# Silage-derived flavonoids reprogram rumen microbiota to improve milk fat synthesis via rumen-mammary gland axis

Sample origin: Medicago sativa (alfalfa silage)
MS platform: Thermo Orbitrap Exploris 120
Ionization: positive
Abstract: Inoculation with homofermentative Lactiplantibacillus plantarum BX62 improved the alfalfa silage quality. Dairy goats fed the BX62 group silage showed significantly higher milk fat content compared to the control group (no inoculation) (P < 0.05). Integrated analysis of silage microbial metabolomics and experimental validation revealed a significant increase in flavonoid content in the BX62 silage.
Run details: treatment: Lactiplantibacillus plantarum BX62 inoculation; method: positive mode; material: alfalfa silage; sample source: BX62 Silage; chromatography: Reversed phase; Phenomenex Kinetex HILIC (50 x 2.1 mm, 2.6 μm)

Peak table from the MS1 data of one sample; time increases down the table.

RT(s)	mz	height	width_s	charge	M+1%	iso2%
224	373.1645	1.3e6	4	-	-	-
224	401.1571	1.2e6	2	-	-	-
224	257.1900	5.1e6	5	1	22	-
224	372.2744	4.7e6	2	1	17	-
224	81.0698	2.9e6	118	-	-	-
224	460.3266	2.6e6	6	1	39	-
224	558.4729	2.3e6	3	1	41	-
224	457.3675	2.0e6	5	1	36	-
224	371.2410	1.7e6	5	-	-	-
224	446.3107	1.6e6	6	-	-	-
224	144.1382	1.5e6	3	-	-	-
225	813.4629	4.8e6	4	1	58	18
225	981.5028	4.1e6	4	1	58	23
225	217.1586	3.8e6	7	1	19	-
225	301.1068	2.0e6	3	-	-	-
225	411.2356	1.5e6	11	-	-	-
225	392.2067	1.3e6	3	-	-	-
225	412.2157	1.3e6	4	-	-	-
225	334.2953	3.8e6	3	-	-	-
225	199.1480	2.0e6	6	-	-	-
225	461.2590	1.3e6	6	-	-	-
225	414.2857	2.2e6	6	-	-	-
225	189.1638	2.2e6	5	-	-	-
225	207.1742	1.7e6	5	-	-	-
226	85.0840	8.9e6	17	-	-	-
226	214.2528	3.4e6	5	-	-	-
226	440.3008	2.7e6	8	1	24	-
226	404.2797	1.8e6	4	-	-	-
226	244.1907	1.8e6	2	-	-	-
226	85.1010	1.7e6	122	-	-	-
226	263.1639	1.5e6	4	-	-	-
226	266.1728	1.4e6	3	-	-	-
226	200.2372	6.4e6	3	1	13	-
226	186.2215	3.5e6	4	-	-	-
226	319.1881	2.6e6	3	-	-	-
226	465.1180	2.5e6	4	1	29	-
226	293.1725	2.2e6	4	-	-	-
226	226.1801	2.2e6	3	-	-	-
226	477.2747	2.1e6	3	1	45	-
226	647.3788	2.0e6	5	1	43	-
227	85.0759	9.3e6	2	-	-	-
227	375.1075	8.2e6	3	1	20	-
227	995.4823	6.0e6	3	1	57	23
227	409.2562	4.6e6	11	-	-	-
227	241.1798	2.8e6	4	-	-	-
227	254.2478	1.7e6	3	-	-	-
227	915.4587	1.6e6	5	1	66	-
227	665.3888	1.5e6	6	1	39	-
227	351.2514	1.4e6	14	-	-	-
227	423.0686	1.3e6	4	-	-	-
227	444.2950	1.3e6	6	-	-	-
227	283.1880	9.2e6	3	1	14	-
227	381.2612	8.9e6	3	1	23	-
227	307.1903	8.3e6	5	1	20	-
227	243.1954	8.1e6	3	1	15	-
227	261.2060	4.1e6	3	-	-	-
227	295.1516	2.6e6	4	-	-	-
227	231.1491	1.8e6	3	-	-	-
227	288.2533	4.5e6	3	-	-	-
227	424.3058	3.1e6	6	-	-	-
227	363.1568	2.6e6	5	-	-	-
227	418.1136	1.3e6	4	-	-	-
228	279.2317	9.5e6	3	1	22	-
228	333.2638	6.4e6	3	1	19	-
228	315.2531	4.1e6	3	1	18	-
228	297.2424	3.3e6	3	-	-	-
228	979.4865	1.6e6	4	1	45	-
228	371.2195	1.4e6	3	-	-	-
228	379.2097	1.3e6	8	-	-	-
228	281.1149	1.2e6	2	-	-	-
228	265.1410	7.6e6	3	1	15	-
228	438.2642	5.3e6	3	1	39	-
228	243.1590	4.2e6	3	1	17	-
228	957.5056	4.0e6	3	1	55	-
228	423.2355	3.8e6	5	1	25	-
228	271.0965	3.2e6	3	1	21	-
228	251.1254	2.1e6	3	-	-	-
228	390.2849	2.0e6	7	-	-	-
228	504.3325	1.6e6	3	-	-	-
228	229.1434	1.5e6	3	-	-	-
228	260.1855	1.3e6	2	-	-	-
228	297.1674	1.3e6	4	-	-	-
229	453.3364	3.0e6	5	1	34	-
229	348.1865	2.8e6	5	-	-	-
229	418.2801	2.5e6	9	-	-	-
229	451.2305	2.3e6	6	1	22	-
229	405.1182	1.9e6	3	-	-	-
229	436.2670	1.5e6	5	-	-	-
229	637.4313	1.5e6	4	1	50	-
229	193.1222	1.4e6	4	-	-	-
229	643.3822	1.2e6	2	-	-	-
229	471.3471	7.8e6	3	1	30	-
229	849.4244	4.9e6	4	1	53	17
229	425.2877	3.1e6	7	-	-	-
229	424.2847	1.5e6	4	-	-	-
229	509.1082	1.3e6	4	-	-	-
229	675.4087	1.3e6	7	-	-	-
229	395.2406	8.2e6	9	1	21	-
229	325.2004	6.1e6	8	1	18	-
229	365.1724	2.9e6	9	1	24	-
229	455.3523	2.9e6	6	1	31	-
229	229.1797	2.1e6	3	-	-	-
229	288.2897	1.7e6	4	-	-	-
229	246.1699	1.6e6	4	-	-	-
230	689.3875	2.1e6	4	1	43	-
230	179.1429	2.1e6	8	-	-	-
230	631.3836	1.4e6	6	1	37	-
230	263.2005	1.2e6	11	-	-	-
230	239.1254	4.8e6	3	-	-	-
230	344.2432	4.7e6	8	1	21	-
230	249.1848	3.3e6	4	-	-	-
230	677.4237	2.2e6	9	1	37	-
230	649.3944	2.1e6	5	1	45	-
230	199.1328	2.0e6	3	-	-	-
230	217.1434	1.8e6	3	-	-	-
230	667.4045	1.5e6	4	1	40	-
230	473.3634	1.5e6	6	-	-	-
230	839.4763	1.4e6	5	1	44	-
230	469.3318	1.3e6	4	-	-	-
230	213.1485	6.2e6	4	1	13	-
230	681.4550	6.2e6	4	1	39	-
230	835.4455	1.6e6	4	1	45	-
230	289.1410	1.5e6	3	-	-	-
230	663.3740	1.3e6	4	-	-	-
230	681.3854	1.3e6	3	-	-	-
231	195.1379	9.1e6	4	1	14	-
231	813.4631	5.8e6	4	1	47	-
231	683.4703	4.6e6	2	1	33	-
231	314.2689	3.8e6	7	1	20	-
231	255.1954	2.5e6	6	-	-	-
231	703.3668	1.9e6	4	1	41	-
231	376.2327	1.8e6	7	-	-	-
231	347.1490	1.6e6	3	-	-	-
231	425.3385	1.5e6	3	-	-	-
231	381.1888	1.4e6	8	-	-	-
231	396.2015	1.2e6	2	-	-	-
231	280.1543	6.4e6	3	1	16	-
231	287.2217	4.3e6	3	-	-	-
231	374.2902	3.2e6	4	1	19	-
231	443.3890	2.5e6	4	1	33	-
231	775.3877	2.2e6	5	1	54	-
231	339.2527	2.1e6	13	-	-	-
231	330.2637	2.1e6	3	-	-	-
231	319.1882	1.6e6	3	-	-	-
232	329.2323	8.6e6	4	1	20	-
232	269.2111	5.4e6	3	1	18	-
232	251.2005	3.5e6	3	1	20	-
232	369.3146	2.5e6	3	1	29	-
232	345.3001	2.2e6	4	-	-	-
232	275.1622	2.2e6	3	-	-	-
232	223.1692	2.2e6	4	-	-	-
232	279.2681	1.8e6	4	-	-	-
232	663.4444	1.6e6	3	1	44	-
232	173.1171	1.5e6	4	-	-	-
232	770.4323	1.5e6	5	-	-	-
232	316.2270	1.4e6	3	-	-	-
232	444.2606	9.0e6	4	1	26	-
232	289.2373	8.9e6	3	1	16	-
232	286.3104	8.3e6	4	1	20	-
232	693.4188	7.2e6	3	1	40	10
232	441.3729	6.5e6	3	1	35	-
232	397.2565	4.6e6	5	1	21	-
232	217.1950	4.5e6	3	1	15	-
232	347.3157	3.9e6	3	1	27	-
232	653.4263	3.8e6	3	1	41	-
232	464.2992	3.2e6	8	1	26	-
232	329.3052	2.2e6	3	-	-	-
232	376.2462	2.0e6	5	-	-	-
232	327.1935	1.8e6	3	-	-	-
232	193.1586	1.8e6	3	-	-	-
232	385.2715	1.7e6	3	-	-	-
232	310.2823	1.7e6	3	-	-	-
232	375.2742	1.6e6	5	-	-	-
232	425.3779	1.5e6	4	-	-	-
232	571.0875	1.2e6	3	-	-	-
232	356.2794	8.4e6	3	1	20	-
232	378.2615	8.0e6	3	1	23	-
232	228.1957	7.3e6	3	1	12	-
232	250.1777	4.5e6	3	-	-	-
232	442.3166	4.2e6	5	1	27	-
232	361.2347	3.6e6	13	1	24	-
232	462.2699	3.1e6	6	1	28	-
232	635.4155	2.7e6	4	1	42	-
232	345.1676	2.6e6	4	-	-	-
232	305.1738	2.5e6	6	-	-	-
232	459.3834	1.4e6	3	-	-	-
232	370.2583	1.3e6	6	-	-	-
233	552.3322	3.5e6	3	1	44	-
233	103.0864	3.3e6	3	-	-	-
233	518.3485	2.5e6	3	1	29	-
233	493.3889	1.7e6	3	-	-	-
233	423.2720	1.5e6	12	-	-	-
233	87.0915	1.2e6	3	-	-	-
233	253.1798	7.8e6	4	1	18	-
233	811.4476	3.1e6	4	1	43	-
233	189.1638	2.5e6	3	-	-	-
233	825.4272	1.6e6	4	1	44	-
233	411.2723	1.4e6	8	-	-	-
233	393.2248	9.3e6	4	1	21	-
233	217.1586	7.3e6	4	1	17	-
